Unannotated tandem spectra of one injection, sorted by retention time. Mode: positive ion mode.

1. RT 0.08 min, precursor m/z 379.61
67.85 Th / 4
71.16 Th / 7
77.16 Th / 3
90.51 Th / 4
105.14 Th / 6
116.54 Th / 3
125.70 Th / 5
128.40 Th / 4
138.10 Th / 3
169.15 Th / 4
169.69 Th / 4
173.54 Th / 22
184.72 Th / 4
229.09 Th / 3
232.31 Th / 76
233.31 Th / 10
250.33 Th / 100
251.34 Th / 18
254.13 Th / 13
266.19 Th / 3
277.17 Th / 21
287.14 Th / 6
297.15 Th / 3
305.17 Th / 18
306.17 Th / 7
308.36 Th / 4
315.16 Th / 6
333.19 Th / 8
334.19 Th / 7
379.52 Th / 4
379.58 Th / 6

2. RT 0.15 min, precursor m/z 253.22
81.15 Th / 5
93.16 Th / 3
95.18 Th / 4
114.08 Th / 6
119.20 Th / 3
121.22 Th / 2
126.14 Th / 8
132.11 Th / 32
150.13 Th / 21
155.14 Th / 3
171.08 Th / 9
173.15 Th / 3
173.17 Th / 9
173.54 Th / 7
173.55 Th / 3
175.29 Th / 3
185.11 Th / 6
186.12 Th / 3
189.11 Th / 35
193.28 Th / 4
194.12 Th / 19
202.13 Th / 3
207.14 Th / 2
212.15 Th / 100
217.34 Th / 3
221.34 Th / 3
230.16 Th / 15
230.18 Th / 94
235.19 Th / 4
235.37 Th / 3
235.40 Th / 3
253.19 Th / 3
253.22 Th / 4
253.37 Th / 3
253.39 Th / 5
253.43 Th / 3

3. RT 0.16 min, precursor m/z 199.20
55.07 Th / 8
55.11 Th / 9
55.99 Th / 6
57.13 Th / 7
69.14 Th / 10
71.01 Th / 6
74.17 Th / 60
81.15 Th / 9
93.16 Th / 17
97.10 Th / 5
100.17 Th / 16
107.10 Th / 13
107.19 Th / 9
112.08 Th / 9
114.10 Th / 40
115.09 Th / 12
116.08 Th / 10
117.08 Th / 8
121.22 Th / 9
125.13 Th / 9
130.11 Th / 100
135.11 Th / 8
136.08 Th / 5
139.18 Th / 5
139.21 Th / 28
148.14 Th / 14
158.13 Th / 29
158.15 Th / 8
158.16 Th / 9
158.31 Th / 16
163.24 Th / 9
167.24 Th / 11
173.54 Th / 7
176.16 Th / 6
181.30 Th / 8
199.38 Th / 24

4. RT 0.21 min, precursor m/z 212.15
54.57 Th / 5
65.99 Th / 5
70.74 Th / 5
73.01 Th / 5
76.43 Th / 5
89.00 Th / 10
89.04 Th / 41
107.07 Th / 6
110.18 Th / 5
125.58 Th / 5
129.08 Th / 7
130.06 Th / 13
130.11 Th / 77
132.10 Th / 14
133.51 Th / 5
138.18 Th / 6
148.09 Th / 26
148.12 Th / 11
148.14 Th / 62
148.17 Th / 24
150.13 Th / 5
152.26 Th / 5
153.15 Th / 15
161.15 Th / 9
166.20 Th / 6
171.08 Th / 10
171.13 Th / 6
171.15 Th / 8
171.17 Th / 100
173.55 Th / 11
182.39 Th / 5
189.11 Th / 63
194.12 Th / 22
212.15 Th / 64
212.34 Th / 7
212.37 Th / 7

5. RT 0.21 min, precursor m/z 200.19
55.99 Th / 55
57.13 Th / 4
73.01 Th / 11
74.17 Th / 3
77.01 Th / 10
90.03 Th / 3
91.04 Th / 10
92.05 Th / 2
95.04 Th / 5
97.06 Th / 30
108.06 Th / 9
114.08 Th / 5
115.09 Th / 100
115.10 Th / 14
116.09 Th / 9
118.05 Th / 2
118.08 Th / 37
126.09 Th / 3
129.08 Th / 5
131.11 Th / 10
132.10 Th / 21
136.08 Th / 39
136.10 Th / 8
149.14 Th / 3
150.13 Th / 4
154.11 Th / 9
159.12 Th / 29
159.13 Th / 6
159.14 Th / 4
160.13 Th / 7
171.27 Th / 3
173.54 Th / 4
177.15 Th / 5
177.16 Th / 3
200.34 Th / 31
200.40 Th / 7

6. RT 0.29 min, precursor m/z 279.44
56.99 Th / 1
57.13 Th / 3
59.11 Th / 2
61.53 Th / 1
81.15 Th / 3
82.91 Th / 1
88.71 Th / 1
95.18 Th / 3
109.17 Th / 1
118.08 Th / 3
142.00 Th / 1
149.17 Th / 22
150.17 Th / 1
150.39 Th / 1
162.14 Th / 1
163.27 Th / 2
172.09 Th / 4
173.54 Th / 3
173.55 Th / 2
197.13 Th / 2
198.12 Th / 2
198.20 Th / 2
201.25 Th / 4
210.15 Th / 2
216.13 Th / 2
216.15 Th / 10
219.27 Th / 47
220.28 Th / 5
234.15 Th / 7
238.19 Th / 2
243.90 Th / 1
247.38 Th / 2
261.41 Th / 2
279.37 Th / 100
279.43 Th / 2
279.51 Th / 2

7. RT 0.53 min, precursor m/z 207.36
55.11 Th / 2
57.02 Th / 3
57.13 Th / 3
85.04 Th / 100
89.15 Th / 7
91.14 Th / 1
95.18 Th / 1
103.07 Th / 22
119.20 Th / 2
121.10 Th / 12
126.11 Th / 14
133.23 Th / 1
139.13 Th / 1
144.14 Th / 19
147.23 Th / 2
147.26 Th / 1
149.12 Th / 5
161.29 Th / 2
162.17 Th / 5
167.15 Th / 12
167.18 Th / 1
173.55 Th / 2
185.14 Th / 1
189.31 Th / 2
190.19 Th / 1
207.27 Th / 2
207.31 Th / 4
207.32 Th / 1
207.34 Th / 4

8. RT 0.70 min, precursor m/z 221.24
57.02 Th / 6
81.15 Th / 6
85.04 Th / 26
98.09 Th / 25
100.12 Th / 7
102.16 Th / 5
103.07 Th / 6
105.17 Th / 6
116.12 Th / 49
118.15 Th / 11
119.20 Th / 6
133.23 Th / 6
134.15 Th / 74
136.18 Th / 13
144.14 Th / 6
152.17 Th / 26
157.13 Th / 19
157.18 Th / 14
161.26 Th / 5
161.29 Th / 5
162.17 Th / 17
173.54 Th / 6
173.55 Th / 7
175.16 Th / 39
179.28 Th / 5
180.17 Th / 65
180.20 Th / 5
193.18 Th / 10
198.20 Th / 100
203.21 Th / 7
216.23 Th / 44
221.20 Th / 26
221.24 Th / 6
221.30 Th / 6
221.34 Th / 15
221.37 Th / 10

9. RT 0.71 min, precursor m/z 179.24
55.99 Th / 4
57.02 Th / 5
65.08 Th / 8
67.12 Th / 2
81.15 Th / 2
91.14 Th / 2
95.14 Th / 2
95.18 Th / 2
97.06 Th / 1
97.10 Th / 2
98.09 Th / 1
105.17 Th / 3
115.06 Th / 1
115.09 Th / 6
115.13 Th / 16
116.12 Th / 1
118.16 Th / 4
119.20 Th / 2
120.14 Th / 4
128.11 Th / 2
133.15 Th / 2
133.17 Th / 1
133.23 Th / 4
136.19 Th / 2
137.23 Th / 2
138.16 Th / 1
138.17 Th / 7
151.26 Th / 3
156.13 Th / 1
161.21 Th / 15
161.22 Th / 2
161.26 Th / 2
173.54 Th / 2
179.23 Th / 1
179.24 Th / 100
179.28 Th / 5

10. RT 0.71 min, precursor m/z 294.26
77.66 Th / 5
82.59 Th / 5
85.04 Th / 15
87.17 Th / 5
100.26 Th / 5
107.53 Th / 5
146.85 Th / 7
146.86 Th / 6
160.77 Th / 5
161.12 Th / 6
173.55 Th / 8
174.66 Th / 6
175.11 Th / 20
189.14 Th / 19
191.18 Th / 7
193.14 Th / 7
199.14 Th / 6
203.13 Th / 19
207.13 Th / 5
207.17 Th / 11
212.15 Th / 9
217.17 Th / 37
221.16 Th / 6
225.17 Th / 19
231.16 Th / 63
235.15 Th / 12
235.19 Th / 6
243.20 Th / 53
244.20 Th / 9
249.18 Th / 6
253.20 Th / 40
253.21 Th / 17
258.23 Th / 8
271.22 Th / 100
271.41 Th / 5
272.22 Th / 6

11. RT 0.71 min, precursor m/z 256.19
85.04 Th / 11
103.07 Th / 2
105.11 Th / 2
121.10 Th / 1
133.03 Th / 9
151.06 Th / 1
159.09 Th / 7
167.11 Th / 3
173.54 Th / 4
175.27 Th / 2
177.11 Th / 13
187.11 Th / 1
192.18 Th / 1
193.17 Th / 3
195.14 Th / 100
196.14 Th / 2
200.28 Th / 1
205.13 Th / 5
205.14 Th / 3
209.27 Th / 1
210.16 Th / 2
210.20 Th / 1
213.17 Th / 2
215.13 Th / 2
218.18 Th / 8
223.16 Th / 27
224.16 Th / 1
233.15 Th / 14
233.23 Th / 1
233.25 Th / 6
233.32 Th / 1
246.20 Th / 3
251.18 Th / 59
256.19 Th / 2
256.52 Th / 4

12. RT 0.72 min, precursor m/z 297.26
85.04 Th / 5
159.08 Th / 2
159.09 Th / 5
177.11 Th / 32
178.11 Th / 2
187.11 Th / 4
195.14 Th / 12
205.13 Th / 22
206.13 Th / 2
215.13 Th / 11
223.16 Th / 5
233.15 Th / 100
234.16 Th / 6
251.18 Th / 17
256.19 Th / 4
274.22 Th / 1

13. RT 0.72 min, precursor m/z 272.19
58.27 Th / 1
85.04 Th / 17
91.07 Th / 4
103.07 Th / 3
133.03 Th / 3
146.86 Th / 2
159.08 Th / 5
159.09 Th / 18
161.09 Th / 1
173.54 Th / 2
177.11 Th / 64
178.11 Th / 2
187.11 Th / 9
190.15 Th / 4
193.13 Th / 1
193.31 Th / 1
195.14 Th / 25
205.13 Th / 28
206.13 Th / 3
209.16 Th / 4
210.17 Th / 2
211.16 Th / 14
215.13 Th / 26
218.18 Th / 3
223.16 Th / 6
225.37 Th / 2
228.33 Th / 1
233.15 Th / 100
233.28 Th / 2
233.31 Th / 2
234.16 Th / 4
239.36 Th / 2
246.20 Th / 8
251.18 Th / 18
256.19 Th / 4
264.23 Th / 2

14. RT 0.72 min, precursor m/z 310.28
82.11 Th / 1
85.04 Th / 2
116.19 Th / 2
173.54 Th / 4
191.10 Th / 2
191.18 Th / 1
192.18 Th / 1
231.20 Th / 8
241.19 Th / 13
242.19 Th / 3
247.15 Th / 2
249.23 Th / 22
250.23 Th / 3
259.19 Th / 4
259.22 Th / 100
260.22 Th / 18
264.19 Th / 1
264.20 Th / 1
264.60 Th / 1
265.18 Th / 3
269.23 Th / 26
270.23 Th / 3
272.26 Th / 2
277.25 Th / 31
278.25 Th / 6
282.26 Th / 6
283.26 Th / 2
287.22 Th / 5
287.24 Th / 8
288.24 Th / 2
292.27 Th / 2
300.29 Th / 3
305.27 Th / 22
306.27 Th / 4
310.54 Th / 5

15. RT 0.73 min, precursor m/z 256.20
85.04 Th / 21
87.08 Th / 3
96.68 Th / 2
100.65 Th / 2
101.90 Th / 2
103.07 Th / 5
105.11 Th / 2
121.10 Th / 2
133.03 Th / 18
149.09 Th / 2
151.06 Th / 3
153.25 Th / 2
159.08 Th / 6
159.09 Th / 19
173.54 Th / 7
173.55 Th / 2
174.10 Th / 2
175.27 Th / 2
177.11 Th / 100
178.11 Th / 3
187.11 Th / 8
193.17 Th / 4
195.14 Th / 46
200.28 Th / 2
205.13 Th / 31
210.16 Th / 2
215.13 Th / 17
215.16 Th / 3
215.30 Th / 3
218.18 Th / 2
223.16 Th / 9
233.15 Th / 71
233.25 Th / 6
234.16 Th / 2
251.18 Th / 14
256.52 Th / 7

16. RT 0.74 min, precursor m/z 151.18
59.06 Th / 1
69.05 Th / 21
82.10 Th / 12
87.08 Th / 33
100.12 Th / 63
105.11 Th / 50
110.12 Th / 6
118.15 Th / 45
123.14 Th / 14
123.16 Th / 5
128.15 Th / 100
141.19 Th / 6
146.17 Th / 44
151.18 Th / 10

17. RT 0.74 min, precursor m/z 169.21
69.05 Th / 21
82.10 Th / 23
87.08 Th / 23
100.12 Th / 50
105.11 Th / 14
110.12 Th / 27
118.15 Th / 61
123.14 Th / 1
123.16 Th / 2
128.15 Th / 100
136.18 Th / 23
141.19 Th / 1
146.17 Th / 66
151.18 Th / 3
164.20 Th / 8
169.21 Th / 2

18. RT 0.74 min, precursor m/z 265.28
122.19 Th / 1
135.13 Th / 1
163.16 Th / 3
173.15 Th / 3
183.14 Th / 2
191.18 Th / 18
201.17 Th / 19
202.17 Th / 1
219.20 Th / 100
220.20 Th / 6
224.21 Th / 1
242.24 Th / 8
265.40 Th / 2
265.44 Th / 1

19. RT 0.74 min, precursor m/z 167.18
57.02 Th / 8
85.04 Th / 100
102.12 Th / 3
103.07 Th / 25
103.13 Th / 1
112.11 Th / 1
120.15 Th / 2
121.10 Th / 12
126.11 Th / 5
139.13 Th / 2
144.14 Th / 5

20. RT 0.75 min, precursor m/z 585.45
91.07 Th / 100
95.83 Th / 3
96.15 Th / 3
99.58 Th / 4
102.35 Th / 4
104.53 Th / 4
108.63 Th / 3
110.06 Th / 4
134.52 Th / 3
137.32 Th / 4
158.00 Th / 4
159.12 Th / 11
165.08 Th / 7
173.54 Th / 14
173.55 Th / 14
203.66 Th / 3
205.16 Th / 19
219.14 Th / 4
221.15 Th / 72
224.70 Th / 3
227.18 Th / 17
267.19 Th / 20
273.21 Th / 20
285.22 Th / 10
289.21 Th / 66
301.19 Th / 5
330.11 Th / 4
335.25 Th / 87
336.25 Th / 24
353.28 Th / 6
381.29 Th / 25
382.29 Th / 9
403.30 Th / 30
404.30 Th / 7
449.34 Th / 10
470.76 Th / 4

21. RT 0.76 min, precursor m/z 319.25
62.19 Th / 1
81.03 Th / 7
91.07 Th / 100
165.08 Th / 44
168.28 Th / 1
173.54 Th / 2
173.55 Th / 4
183.07 Th / 1
193.18 Th / 1
205.16 Th / 39
206.16 Th / 2
251.16 Th / 1
251.18 Th / 2
269.23 Th / 4
279.18 Th / 4
319.43 Th / 5
319.47 Th / 4
319.50 Th / 2
319.54 Th / 7

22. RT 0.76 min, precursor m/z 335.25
81.03 Th / 10
83.03 Th / 16
91.07 Th / 100
93.23 Th / 3
135.19 Th / 3
159.12 Th / 3
165.08 Th / 36
167.25 Th / 4
173.54 Th / 6
173.55 Th / 5
197.08 Th / 2
199.15 Th / 25
202.32 Th / 3
205.16 Th / 3
208.31 Th / 4
221.15 Th / 15
227.12 Th / 11
227.18 Th / 2
232.25 Th / 3
245.14 Th / 3
253.20 Th / 5
266.23 Th / 3
267.18 Th / 2
267.19 Th / 10
271.23 Th / 7
284.26 Th / 4
295.17 Th / 8
299.47 Th / 7
304.45 Th / 3
317.50 Th / 6
335.43 Th / 23
335.46 Th / 4
335.48 Th / 14
335.52 Th / 16
335.55 Th / 10
335.59 Th / 4

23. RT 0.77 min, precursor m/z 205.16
68.12 Th / 2
69.10 Th / 2
72.12 Th / 2
76.96 Th / 2
83.13 Th / 2
83.14 Th / 3
86.15 Th / 3
91.07 Th / 100
95.88 Th / 2
96.14 Th / 2
100.12 Th / 10
105.01 Th / 2
110.12 Th / 2
113.18 Th / 3
118.15 Th / 31
125.19 Th / 14
128.15 Th / 14
130.44 Th / 2
136.18 Th / 3
141.19 Th / 4
145.90 Th / 2
146.17 Th / 74
149.17 Th / 2
159.22 Th / 10
164.06 Th / 2
164.19 Th / 3
164.20 Th / 3
165.08 Th / 9
169.21 Th / 2
173.54 Th / 8
187.24 Th / 8
187.29 Th / 21
205.29 Th / 2
205.32 Th / 19
205.36 Th / 2

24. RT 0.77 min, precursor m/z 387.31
73.03 Th / 4
73.77 Th / 4
75.16 Th / 4
75.19 Th / 4
81.03 Th / 84
83.03 Th / 36
91.07 Th / 94
94.32 Th / 5
95.72 Th / 5
97.02 Th / 6
107.41 Th / 4
112.47 Th / 4
142.61 Th / 4
144.95 Th / 4
146.85 Th / 7
146.86 Th / 5
165.08 Th / 100
173.54 Th / 9
177.19 Th / 4
183.07 Th / 6
205.16 Th / 54
206.16 Th / 5
251.18 Th / 11
253.36 Th / 4
267.31 Th / 14
271.13 Th / 8
273.17 Th / 5
279.18 Th / 44
319.25 Th / 29
320.26 Th / 7
351.75 Th / 5
387.48 Th / 5
387.52 Th / 17
387.56 Th / 10
387.62 Th / 44
387.66 Th / 5

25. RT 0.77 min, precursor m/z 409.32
81.03 Th / 48
83.03 Th / 17
91.07 Th / 77
97.02 Th / 16
99.02 Th / 6
100.26 Th / 2
122.97 Th / 2
159.12 Th / 20
165.08 Th / 100
167.08 Th / 6
173.54 Th / 7
173.55 Th / 4
184.49 Th / 2
205.16 Th / 19
207.10 Th / 2
223.10 Th / 32
223.16 Th / 3
225.10 Th / 17
227.18 Th / 12
233.14 Th / 9
245.15 Th / 3
253.14 Th / 4
273.21 Th / 33
274.22 Th / 2
281.12 Th / 4
281.18 Th / 2
283.12 Th / 10
291.16 Th / 3
301.19 Th / 3
303.13 Th / 2
311.07 Th / 2
319.16 Th / 3
341.13 Th / 3
341.19 Th / 3
363.38 Th / 4
409.56 Th / 3

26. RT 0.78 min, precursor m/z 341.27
81.03 Th / 22
83.03 Th / 7
91.07 Th / 12
97.02 Th / 4
99.02 Th / 2
115.15 Th / 2
117.17 Th / 2
165.08 Th / 100
166.08 Th / 1
167.08 Th / 5
173.54 Th / 3
173.55 Th / 1
187.10 Th / 2
205.16 Th / 3
223.10 Th / 21
225.10 Th / 12
233.14 Th / 2
245.11 Th / 3
273.21 Th / 2
281.12 Th / 2
283.12 Th / 3
341.39 Th / 2
341.43 Th / 1
341.60 Th / 6
341.62 Th / 1

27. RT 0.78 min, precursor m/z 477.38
81.03 Th / 100
83.03 Th / 31
97.02 Th / 11
99.02 Th / 4
139.04 Th / 5
146.84 Th / 4
146.85 Th / 3
165.08 Th / 59
173.54 Th / 4
173.55 Th / 4
181.07 Th / 5
197.06 Th / 8
199.06 Th / 7
223.10 Th / 33
225.10 Th / 22
233.13 Th / 5
233.14 Th / 7
239.20 Th / 3
243.10 Th / 6
245.10 Th / 10
255.08 Th / 5
257.08 Th / 7
259.07 Th / 4
281.12 Th / 9
283.11 Th / 17
291.15 Th / 16
293.15 Th / 13
301.19 Th / 4
303.11 Th / 3
341.13 Th / 9
349.17 Th / 4
351.17 Th / 7
409.19 Th / 4
419.58 Th / 4
477.64 Th / 6
477.68 Th / 3

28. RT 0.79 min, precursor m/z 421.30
77.66 Th / 3
81.03 Th / 100
83.03 Th / 39
94.74 Th / 4
97.02 Th / 11
129.79 Th / 3
139.04 Th / 5
141.04 Th / 7
147.78 Th / 4
161.82 Th / 4
165.08 Th / 46
165.09 Th / 6
169.68 Th / 3
173.54 Th / 23
197.06 Th / 8
199.06 Th / 4
204.77 Th / 4
209.08 Th / 4
221.30 Th / 4
225.10 Th / 4
232.31 Th / 4
233.07 Th / 3
245.10 Th / 5
295.17 Th / 13
303.17 Th / 7
305.39 Th / 5
353.19 Th / 56
354.20 Th / 8
363.39 Th / 59
363.45 Th / 5
363.49 Th / 8
364.40 Th / 5
375.16 Th / 3
375.21 Th / 4
421.57 Th / 6
421.60 Th / 8

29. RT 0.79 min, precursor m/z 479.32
81.03 Th / 100
83.03 Th / 57
96.97 Th / 6
105.75 Th / 5
111.56 Th / 5
136.83 Th / 6
141.04 Th / 8
146.85 Th / 5
165.08 Th / 47
167.08 Th / 8
173.54 Th / 11
182.62 Th / 6
197.06 Th / 8
199.06 Th / 13
201.06 Th / 9
217.96 Th / 5
225.10 Th / 6
244.32 Th / 7
245.10 Th / 15
255.07 Th / 6
257.08 Th / 11
259.07 Th / 14
279.02 Th / 6
305.29 Th / 6
305.39 Th / 7
353.19 Th / 39
354.20 Th / 13
363.39 Th / 65
479.66 Th / 8

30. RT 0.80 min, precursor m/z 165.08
57.09 Th / 2
59.06 Th / 1
59.11 Th / 1
61.09 Th / 4
63.04 Th / 12
63.09 Th / 6
67.12 Th / 1
71.08 Th / 2
81.15 Th / 2
85.11 Th / 1
91.07 Th / 1
97.12 Th / 1
100.12 Th / 4
101.13 Th / 9
103.14 Th / 6
118.15 Th / 3
119.15 Th / 7
119.20 Th / 2
123.20 Th / 1
124.16 Th / 1
137.23 Th / 3
142.17 Th / 2
142.19 Th / 1
148.96 Th / 1
165.08 Th / 100
165.09 Th / 19
165.22 Th / 9
165.25 Th / 3
165.27 Th / 2
165.29 Th / 2

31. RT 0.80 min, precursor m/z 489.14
81.03 Th / 100
83.03 Th / 20
84.77 Th / 2
97.02 Th / 3
98.88 Th / 2
139.04 Th / 18
141.04 Th / 5
165.08 Th / 9
173.54 Th / 8
173.55 Th / 4
181.07 Th / 2
197.06 Th / 37
199.06 Th / 19
199.84 Th / 2
255.08 Th / 47
257.08 Th / 45
292.26 Th / 2
295.33 Th / 2
305.38 Th / 2
311.07 Th / 3
313.09 Th / 3
315.09 Th / 3
327.58 Th / 5
353.19 Th / 4
363.39 Th / 3
373.11 Th / 4
488.82 Th / 2

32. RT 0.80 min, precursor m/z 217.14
55.11 Th / 7
58.12 Th / 4
69.14 Th / 6
72.92 Th / 1
74.01 Th / 1
79.13 Th / 3
81.03 Th / 63
82.11 Th / 11
83.03 Th / 9
83.17 Th / 3
91.07 Th / 10
92.99 Th / 1
93.16 Th / 4
97.20 Th / 4
121.22 Th / 7
125.06 Th / 7
125.22 Th / 3
135.02 Th / 2
139.25 Th / 6
146.85 Th / 2
146.86 Th / 2
153.05 Th / 2
153.09 Th / 2
157.20 Th / 1
173.54 Th / 3
199.17 Th / 17
202.29 Th / 4
217.19 Th / 2
217.20 Th / 3
217.27 Th / 2
217.28 Th / 100
217.32 Th / 28
217.33 Th / 23
217.36 Th / 3

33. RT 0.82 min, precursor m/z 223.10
55.07 Th / 5
55.11 Th / 4
57.09 Th / 14
59.11 Th / 5
61.09 Th / 2
62.09 Th / 2
63.09 Th / 3
69.10 Th / 2
71.08 Th / 3
73.10 Th / 3
75.12 Th / 6
83.13 Th / 5
85.11 Th / 3
87.09 Th / 15
101.16 Th / 19
103.14 Th / 17
105.12 Th / 2
123.20 Th / 10
133.18 Th / 3
135.21 Th / 3
139.91 Th / 2
145.19 Th / 10
149.17 Th / 5
161.20 Th / 12
165.08 Th / 100
165.09 Th / 17
173.54 Th / 8
205.33 Th / 5
223.28 Th / 6
223.32 Th / 7
223.33 Th / 9
223.34 Th / 3
223.35 Th / 9

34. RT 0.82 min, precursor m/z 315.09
73.25 Th / 6
75.68 Th / 6
81.03 Th / 100
81.15 Th / 8
82.21 Th / 6
82.35 Th / 7
83.03 Th / 21
84.16 Th / 7
93.41 Th / 7
97.12 Th / 7
105.14 Th / 18
105.94 Th / 6
112.95 Th / 6
146.84 Th / 7
146.85 Th / 7
149.21 Th / 64
165.08 Th / 34
173.54 Th / 14
181.07 Th / 20
217.20 Th / 8
257.37 Th / 21
274.36 Th / 9
315.38 Th / 9
315.41 Th / 13
315.43 Th / 28
315.45 Th / 13
315.47 Th / 74
315.48 Th / 28

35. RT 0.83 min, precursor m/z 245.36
72.15 Th / 9
100.14 Th / 1
112.15 Th / 1
137.21 Th / 6
150.23 Th / 3
151.24 Th / 2
163.25 Th / 1
168.26 Th / 2
184.27 Th / 5
186.28 Th / 38
197.29 Th / 2
199.31 Th / 3
209.30 Th / 6
227.33 Th / 2
230.32 Th / 17
245.31 Th / 1
245.33 Th / 1
245.36 Th / 100
245.39 Th / 3

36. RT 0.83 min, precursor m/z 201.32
62.12 Th / 3
81.15 Th / 6
95.18 Th / 6
99.08 Th / 3
102.19 Th / 10
114.08 Th / 2
116.09 Th / 4
118.15 Th / 2
123.20 Th / 6
123.24 Th / 3
132.10 Th / 10
137.21 Th / 12
150.13 Th / 2
150.23 Th / 7
151.22 Th / 4
155.23 Th / 3
156.13 Th / 2
160.13 Th / 5
165.27 Th / 5
168.26 Th / 4
183.29 Th / 4
186.28 Th / 80
201.32 Th / 100
201.35 Th / 4

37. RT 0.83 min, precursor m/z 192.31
69.05 Th / 6
69.10 Th / 4
71.08 Th / 3
71.12 Th / 12
74.13 Th / 100
82.10 Th / 7
85.11 Th / 6
86.15 Th / 14
87.08 Th / 10
88.16 Th / 24
98.16 Th / 26
100.12 Th / 17
100.17 Th / 12
102.16 Th / 18
103.14 Th / 3
104.21 Th / 13
105.11 Th / 8
110.12 Th / 13
118.20 Th / 41
128.15 Th / 59
131.20 Th / 17
142.23 Th / 13
146.17 Th / 3
160.26 Th / 71
174.29 Th / 17
192.29 Th / 32
192.31 Th / 69
192.33 Th / 31

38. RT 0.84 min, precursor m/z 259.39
151.24 Th / 2
163.25 Th / 1
170.25 Th / 2
183.26 Th / 1
184.27 Th / 24
185.28 Th / 5
199.30 Th / 1
208.29 Th / 1
211.32 Th / 1
212.29 Th / 4
213.30 Th / 11
214.31 Th / 1
223.33 Th / 5
241.36 Th / 1
244.35 Th / 26
259.39 Th / 100

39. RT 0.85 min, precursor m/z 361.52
184.27 Th / 3
213.30 Th / 2
244.35 Th / 4
268.37 Th / 5
269.38 Th / 23
270.38 Th / 3
286.40 Th / 1
287.41 Th / 2
293.40 Th / 2
296.39 Th / 7
297.40 Th / 3
315.43 Th / 3
328.45 Th / 10
331.48 Th / 2
346.48 Th / 6
361.52 Th / 100

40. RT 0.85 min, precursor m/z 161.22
53.09 Th / 2
56.08 Th / 2
61.07 Th / 28
63.09 Th / 1
69.10 Th / 3
71.12 Th / 67
99.14 Th / 100
138.17 Th / 1
161.22 Th / 94

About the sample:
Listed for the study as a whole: Synechococcus, environmental samples
Mass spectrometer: Orbitrap ID-X
Preparation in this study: Solid-phase extraction (PPL) of marine DOM and algal extracts; LC-MS/MS on Orbitrap ID-X, positive mode, data-dependent MS2.
Extract: PPL solid-phase extraction
Material: marine dissolved organic matter
Method: Orbitrap ID-X, positive mode, MS2
Dataset: DOM Interlab-LCMS 2021 - lab13
